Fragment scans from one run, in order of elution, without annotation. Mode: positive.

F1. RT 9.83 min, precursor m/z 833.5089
# Mass, height
226.9459, 178
469.1999, 221
535.2897, 178
537.3127, 176
743.4117, 188
745.4457, 491
746.4542, 425
815.5324, 191
822.0138, 173
831.5239, 1000

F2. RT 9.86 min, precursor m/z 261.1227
# Mass, height
103.0100, 493
127.0568, 577
141.0669, 1000
162.9470, 732
186.9613, 662
237.0817, 549
244.0607, 564
259.1261, 507
259.2780, 380

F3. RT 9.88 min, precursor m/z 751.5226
# Mass, height
166.9855, 432
175.1453, 588
178.1182, 432
475.3809, 547
494.3461, 466
675.4053, 588
709.3867, 595
732.5807, 797
733.5786, 1000
735.5778, 446

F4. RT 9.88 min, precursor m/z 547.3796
# Mass, height
199.1122, 626
317.1399, 626
347.3571, 586
417.2365, 566
421.2993, 525
421.3314, 949
422.3948, 566
509.4884, 556
535.1207, 576
545.3993, 1000

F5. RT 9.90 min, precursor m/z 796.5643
# Mass, height
184.0780, 284
236.1483, 388
512.3152, 405
614.4832, 433
750.5472, 1000
751.5466, 353
793.5129, 360
793.5876, 433
794.4926, 280
794.5295, 284

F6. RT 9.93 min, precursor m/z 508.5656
# Mass, height
131.0855, 929
170.8626, 822
197.1483, 875
260.1164, 947
270.3193, 893
306.8959, 947
381.1951, 875
420.9924, 839
423.2454, 1000
506.3337, 1000

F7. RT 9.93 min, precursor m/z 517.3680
# Mass, height
130.1530, 597
196.1045, 680
219.2048, 528
220.0011, 583
242.9318, 1000
244.9191, 625
351.1429, 611
443.3064, 639
485.3085, 597
515.3511, 986

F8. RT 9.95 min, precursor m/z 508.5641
# Mass, height
128.1490, 709
129.9850, 919
133.0868, 887
166.0838, 774
256.3012, 774
270.3198, 919
306.8969, 1000
443.8638, 806
485.8039, 806
505.3407, 806

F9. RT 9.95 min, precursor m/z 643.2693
# Mass, height
235.0995, 326
283.2660, 527
290.2467, 314
303.1524, 337
378.2516, 326
639.4052, 1000
640.4089, 391
640.5767, 438
641.4102, 876
641.5305, 414

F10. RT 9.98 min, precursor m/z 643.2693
# Mass, height
200.1215, 408
391.2152, 424
429.3681, 504
539.2379, 976
540.2458, 880
639.4003, 608
640.4193, 680
640.5187, 1000
641.4084, 896
641.5084, 536

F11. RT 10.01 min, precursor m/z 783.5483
# Mass, height
301.1402, 147
390.2594, 22
391.2771, 46
393.2971, 1000
394.3002, 235
395.3014, 35
413.2653, 455
414.2682, 131
415.2709, 26
613.4020, 20

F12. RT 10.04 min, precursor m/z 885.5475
# Mass, height
301.1411, 14
362.9237, 14
413.2654, 357
414.2685, 99
494.5621, 28
495.2994, 1000
495.5754, 14
496.3033, 323
497.3062, 33
536.3238, 23

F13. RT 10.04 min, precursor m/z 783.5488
# Mass, height
226.9483, 125
301.1431, 117
302.1536, 61
391.3100, 90
393.2972, 1000
394.3016, 374
413.2651, 563
414.2690, 182
569.3285, 54
781.4879, 83

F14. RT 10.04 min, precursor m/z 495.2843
# Mass, height
108.0846, 416
109.0257, 416
189.0130, 392
226.9514, 1000
232.1036, 416
246.9728, 432
362.9317, 408
400.0903, 432
413.2642, 944
422.4352, 488

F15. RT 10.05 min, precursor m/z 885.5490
# Mass, height
226.9522, 52
301.1418, 43
413.2654, 511
414.2704, 102
494.5621, 122
495.2985, 1000
495.5714, 70
496.3005, 380
497.3076, 58
815.5157, 49

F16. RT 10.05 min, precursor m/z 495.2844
# Mass, height
150.1284, 427
161.1151, 464
226.9501, 719
242.2881, 464
256.9740, 500
257.0378, 491
296.3098, 473
413.2652, 627
414.2643, 1000
493.3913, 436

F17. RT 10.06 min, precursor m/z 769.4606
# Mass, height
413.2657, 316
474.3743, 266
475.3781, 185
491.2598, 1000
492.2662, 311
519.2939, 478
732.5711, 226
748.5664, 185
749.5735, 248
766.5777, 307

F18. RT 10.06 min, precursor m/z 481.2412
# Mass, height
201.1051, 64
221.1006, 61
291.1901, 65
301.1555, 119
362.0638, 70
413.2632, 1000
414.2689, 231
446.7827, 65
467.2456, 64
478.3797, 95

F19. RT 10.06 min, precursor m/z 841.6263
# Mass, height
226.9503, 274
413.2653, 1000
414.2681, 145
451.3730, 669
452.3773, 237
634.8723, 128
719.3936, 172
769.4828, 118
771.4942, 129
839.5027, 116

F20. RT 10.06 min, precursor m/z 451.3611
# Mass, height
121.1002, 28
137.1281, 27
151.1078, 29
155.1020, 30
177.1101, 32
215.1487, 27
413.2651, 1000
414.2691, 105
448.2882, 27
449.1958, 34

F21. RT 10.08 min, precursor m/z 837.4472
# Mass, height
226.9517, 146
413.2663, 168
491.2614, 170
519.2892, 129
566.8841, 124
596.3511, 104
769.4854, 1000
770.4913, 452
771.4935, 275
835.5521, 129

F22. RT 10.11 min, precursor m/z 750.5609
# Mass, height
159.1164, 152
243.2276, 169
456.4779, 189
474.4922, 772
475.5009, 151
494.4618, 185
709.5468, 211
732.7477, 1000
733.7529, 379
748.7517, 151

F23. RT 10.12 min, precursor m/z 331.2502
# Mass, height
165.2042, 556
203.1233, 522
239.3011, 656
250.9331, 545
263.1187, 522
295.3475, 689
296.2238, 644
297.7021, 545
329.2395, 522
329.3184, 1000

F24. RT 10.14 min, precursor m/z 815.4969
# Mass, height
185.1246, 932
227.0084, 876
271.0489, 739
413.3711, 705
497.4278, 853
500.5296, 761
800.7360, 728
812.8361, 864
813.7040, 830
813.7471, 1000

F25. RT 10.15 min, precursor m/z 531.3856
# Mass, height
131.0540, 327
231.1441, 360
249.1520, 327
277.2281, 347
461.3709, 353
471.7967, 487
481.3242, 353
529.3109, 1000
529.3869, 540
529.5793, 594

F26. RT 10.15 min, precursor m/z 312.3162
# Mass, height
107.9677, 759
177.1689, 704
236.1665, 908
265.1907, 797
272.9733, 945
283.1879, 871
309.1323, 722
309.2408, 722
310.1303, 1000
310.2004, 815

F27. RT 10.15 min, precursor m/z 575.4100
# Mass, height
133.1034, 807
135.1246, 790
156.0770, 871
193.1621, 919
201.0748, 774
245.0009, 774
377.2085, 968
449.3328, 951
516.4715, 855
573.4362, 1000

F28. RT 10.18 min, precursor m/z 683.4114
# Mass, height
226.9535, 439
330.1181, 464
362.9251, 503
594.3202, 516
643.2878, 858
644.2872, 490
681.3324, 439
681.4156, 477
681.4593, 1000
681.4678, 748

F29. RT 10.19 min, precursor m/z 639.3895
# Mass, height
132.9932, 889
144.0993, 820
148.0899, 806
173.0789, 791
283.2665, 958
303.1638, 750
335.2691, 736
469.2081, 958
636.3307, 1000
637.3068, 1000

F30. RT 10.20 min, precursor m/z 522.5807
# Mass, height
248.1598, 700
285.9315, 662
326.2842, 637
380.8325, 650
478.3909, 662
481.4028, 825
485.4154, 687
488.9399, 650
490.4187, 725
520.7109, 1000

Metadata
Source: Cyanobacteria
Acquired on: maXis
Preparation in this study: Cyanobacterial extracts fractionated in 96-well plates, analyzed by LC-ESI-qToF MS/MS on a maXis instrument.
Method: LC-ESI-qToF MS/MS, maXis
Title: Cyanobacteria
